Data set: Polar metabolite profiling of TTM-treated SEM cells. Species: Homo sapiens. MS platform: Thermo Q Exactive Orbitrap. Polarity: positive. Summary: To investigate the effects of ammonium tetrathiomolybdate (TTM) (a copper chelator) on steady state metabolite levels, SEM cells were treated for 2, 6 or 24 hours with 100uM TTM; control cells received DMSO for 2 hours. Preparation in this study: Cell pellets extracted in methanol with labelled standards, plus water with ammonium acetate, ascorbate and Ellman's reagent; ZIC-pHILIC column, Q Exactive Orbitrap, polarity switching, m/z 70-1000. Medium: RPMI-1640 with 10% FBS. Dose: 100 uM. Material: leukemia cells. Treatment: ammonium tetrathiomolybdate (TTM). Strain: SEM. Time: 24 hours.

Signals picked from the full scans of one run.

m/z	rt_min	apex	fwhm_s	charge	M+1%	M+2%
862.813	18.53	2.1e5	23	-	-	-
70.754	18.53	2.0e5	16	-	-	-
72.757	18.53	2.0e5	14	-	-	-
104.992	18.53	2.0e5	17	-	-	-
286.928	18.53	1.9e5	38	-	-	-
292.921	18.53	1.8e5	9	-	-	-
75.200	18.53	1.8e5	17	-	-	-
624.331	18.53	1.8e5	16	-	-	-
731.766	18.53	1.6e5	10	-	-	-
968.778	18.55	9.1e5	17	-	-	-
610.866	18.55	9.1e5	21	-	-	-
612.839	18.55	8.3e5	15	-	-	-
778.831	18.55	7.5e5	16	-	-	-
687.803	18.55	7.4e5	20	-	-	-
954.687	18.55	6.8e5	15	-	-	-
886.768	18.55	6.5e5	14	-	-	-
408.870	18.55	5.4e5	20	-	-	-
104.009	18.55	4.8e5	24	-	-	-
358.919	18.55	4.6e5	23	-	-	-
316.921	18.55	4.6e5	22	-	-	-
82.027	18.55	4.6e5	26	-	-	-
937.778	18.55	4.5e5	10	-	-	-
855.767	18.55	4.5e5	20	-	-	-
601.849	18.55	4.4e5	16	-	-	-
842.804	18.55	4.2e5	14	-	-	-
213.147	18.55	4.0e5	17	-	-	-
823.297	18.55	4.0e5	15	2	125	-
959.759	18.55	3.9e5	13	-	-	-
762.766	18.55	3.8e5	13	-	-	-
674.839	18.55	3.6e5	14	-	-	-
739.315	18.55	3.2e5	17	2	134	-
317.916	18.55	3.2e5	16	-	-	-
514.835	18.55	3.1e5	20	-	-	-
812.305	18.55	2.7e5	13	-	-	-
970.750	18.55	2.7e5	10	-	-	-
173.079	18.55	2.6e5	24	-	-	-
442.902	18.55	2.4e5	9	-	-	-
708.314	18.55	2.3e5	14	-	-	-
846.749	18.55	2.3e5	17	-	-	-
147.169	18.55	2.2e5	13	-	-	-
572.824	18.55	2.2e5	7	-	-	-
634.850	18.55	2.2e5	18	-	-	-
102.974	18.55	2.1e5	11	-	-	-
77.642	18.55	1.8e5	14	-	-	-
728.324	18.55	1.7e5	9	-	-	-
77.643	18.55	1.6e5	11	-	-	-
70.316	18.55	1.5e5	16	-	-	-
70.315	18.55	1.2e5	16	-	-	-
811.805	18.56	9.1e5	15	-	-	-
643.840	18.56	8.1e5	15	-	-	-
550.839	18.56	7.7e5	18	-	-	-
813.778	18.56	7.3e5	16	-	-	-
583.812	18.56	6.6e5	13	-	-	-
758.822	18.56	5.6e5	16	-	-	-
466.843	18.56	5.5e5	14	-	-	-
910.724	18.56	4.8e5	17	-	-	-
793.768	18.56	4.6e5	18	-	-	-
435.856	18.56	4.4e5	15	-	-	-
106.972	18.56	4.2e5	24	-	-	-
477.847	18.56	3.8e5	10	-	-	-
761.297	18.56	3.7e5	7	2	70	-
248.932	18.56	3.4e5	24	-	-	-
939.751	18.56	2.8e5	16	-	-	-
781.306	18.56	2.8e5	25	-	-	-
315.937	18.56	2.8e5	20	-	-	-
837.731	18.56	2.6e5	18	-	-	-
413.267	18.56	2.1e5	38	-	-	-
72.758	18.56	1.9e5	18	-	-	-
825.270	18.56	1.7e5	11	-	-	-
82.088	18.56	1.0e5	14	-	-	-
234.928	18.58	8.6e5	23	-	-	-
274.923	18.58	6.5e5	24	-	-	-
990.761	18.58	5.9e5	14	-	-	-
815.749	18.58	5.2e5	15	-	-	-
751.775	18.58	4.9e5	21	-	-	-
835.759	18.58	3.0e5	28	-	-	-
128.914	18.58	2.8e5	15	-	-	-
976.669	18.58	2.8e5	15	-	-	-
865.287	18.58	2.7e5	10	-	-	-
697.323	18.58	2.7e5	22	-	-	-
635.322	18.58	2.0e5	7	-	-	-
292.877	18.58	2.0e5	15	-	-	-
730.297	18.58	1.9e5	9	-	-	-
91.421	18.58	1.3e5	7	-	-	-
864.786	18.60	9.2e5	14	-	-	-
212.033	18.60	6.6e5	29	-	-	-
848.722	18.60	5.0e5	15	-	-	-
655.834	18.60	4.8e5	22	1	59	-
709.785	18.60	4.8e5	15	-	-	-
215.126	18.60	3.7e5	38	-	-	-
625.804	18.60	3.6e5	9	-	-	-
234.934	18.60	3.5e5	17	-	-	-
907.781	18.60	3.3e5	18	-	-	-
638.798	18.60	3.1e5	16	-	-	-
926.787	18.60	2.7e5	20	-	-	-
660.781	18.60	2.3e5	22	-	-	-
226.937	18.60	1.8e5	14	-	-	-
73.196	18.60	1.8e5	23	-	-	-
413.861	18.60	1.4e5	16	-	-	-
656.803	18.62	7.8e5	15	-	-	-
771.786	18.62	5.8e5	22	-	-	-
897.758	18.62	4.8e5	20	-	-	-
633.852	18.62	4.0e5	16	-	-	-
549.871	18.62	4.0e5	14	1	48	-
404.887	18.62	3.6e5	21	-	-	-
824.768	18.62	3.6e5	18	-	-	-
528.856	18.62	2.9e5	18	-	-	-
259.152	18.62	2.9e5	38	-	-	-
834.287	18.62	2.5e5	23	-	-	-
593.332	18.62	2.4e5	20	-	-	-
256.059	18.62	2.2e5	14	-	-	-
73.197	18.62	1.8e5	18	-	-	-
357.909	18.62	1.6e5	9	-	-	-
484.896	18.62	1.5e5	22	-	-	-
950.741	18.64	4.8e5	24	-	-	-
169.980	18.64	2.5e5	23	-	-	-
299.183	18.64	1.9e5	37	-	-	-
781.806	18.64	1.9e5	26	-	-	-
719.806	18.64	1.8e5	16	-	-	-
112.087	18.64	1.6e5	261	-	-	-
128.967	18.66	3.6e5	18	-	-	-
490.068	18.66	1.3e5	6	-	-	-
128.944	18.68	3.5e5	9	-	-	-
185.093	18.68	1.8e5	10	-	-	-
170.951	18.70	4.4e5	26	-	-	-
89.108	18.70	4.2e5	159	-	-	-
117.066	18.70	3.9e5	10	-	-	-
196.941	18.70	3.4e5	8	-	-	-
147.077	18.70	3.4e5	13	-	-	-
136.062	18.70	3.1e5	99	-	-	-
104.107	18.70	3.0e5	10	-	-	-
111.056	18.70	2.9e5	18	-	-	-
262.913	18.70	2.9e5	8	-	-	-
128.994	18.70	2.0e5	13	-	-	-
175.119	18.70	1.5e5	20	-	-	-
128.922	18.70	1.5e5	9	-	-	-
209.943	18.70	1.1e5	10	-	-	-
148.061	18.70	1.1e5	22	-	-	-
72.081	18.72	5.9e5	148	-	-	-
180.964	18.72	2.9e5	31	-	-	-
147.169	18.72	2.3e5	81	-	-	-
156.139	18.72	1.6e5	81	-	-	-
296.052	18.72	1.2e5	12	-	-	-
217.105	18.74	6.2e5	50	-	-	-
273.168	18.74	6.0e5	54	-	-	-
140.972	18.74	3.1e5	70	-	-	-
112.112	18.74	1.5e5	80	-	-	-
358.881	18.74	1.3e5	12	-	-	-
101.071	18.74	1.2e5	10	-	-	-
128.144	18.74	1.0e5	19	-	-	-
298.923	18.74	8.9e4	12	-	-	-
136.022	18.76	1.8e5	82	-	-	-
846.748	18.76	8.6e4	6	-	-	-
209.973	18.77	1.1e5	10	-	-	-
308.886	18.77	1.1e5	14	-	-	-
245.234	18.77	1.0e5	24	-	-	-
163.133	18.77	1.0e5	75	-	-	-
445.979	18.77	1.0e5	24	-	-	-
237.197	18.79	1.8e5	83	-	-	-
202.922	18.79	1.1e5	13	-	-	-
123.100	18.79	9.2e4	17	-	-	-
126.055	18.81	1.0e5	49	-	-	-
301.162	18.81	8.2e4	17	-	-	-
421.336	18.83	8.3e4	10	-	-	-
184.061	18.85	1.8e5	83	-	-	-
117.139	18.85	1.2e5	86	-	-	-
164.007	18.85	1.1e5	39	-	-	-
970.751	18.85	8.6e4	7	-	-	-
625.789	18.87	1.7e5	6	-	-	-
123.056	18.87	1.2e5	75	-	-	-
141.066	18.87	9.0e4	71	-	-	-
274.171	18.87	8.2e4	22	-	-	-
872.773	18.87	8.1e4	12	-	-	-
280.137	18.89	1.2e5	54	-	-	-
673.807	18.89	1.2e5	7	-	-	-
473.266	18.89	1.1e5	76	-	-	-
198.149	18.89	1.0e5	70	-	-	-
420.320	18.89	8.7e4	74	-	-	-
129.139	18.91	2.9e5	120	-	-	-
162.009	18.91	2.5e5	55	-	-	-
136.112	18.91	1.2e5	70	-	-	-
142.050	18.91	1.0e5	75	-	-	-
195.088	18.91	8.2e4	12	-	-	-
130.159	18.93	1.8e5	85	-	-	-
116.071	18.93	8.4e4	74	-	-	-
144.175	18.93	8.0e4	39	-	-	-
674.750	18.95	2.0e5	34	-	-	-
776.769	18.95	1.4e5	16	-	-	-
830.783	18.95	1.3e5	10	-	-	-
754.787	18.95	1.3e5	20	-	-	-
331.003	18.95	1.2e5	75	-	-	-
664.794	18.95	1.1e5	23	-	-	-
768.782	18.95	1.0e5	7	-	-	-
841.773	18.95	9.4e4	12	-	-	-
788.792	18.95	9.4e4	12	-	-	-
914.765	18.95	7.8e4	7	-	-	-
799.782	18.95	7.7e4	12	-	-	-
440.840	18.97	3.5e5	34	-	-	-
692.786	18.97	2.8e5	20	-	-	-
652.769	18.97	2.2e5	32	-	-	-
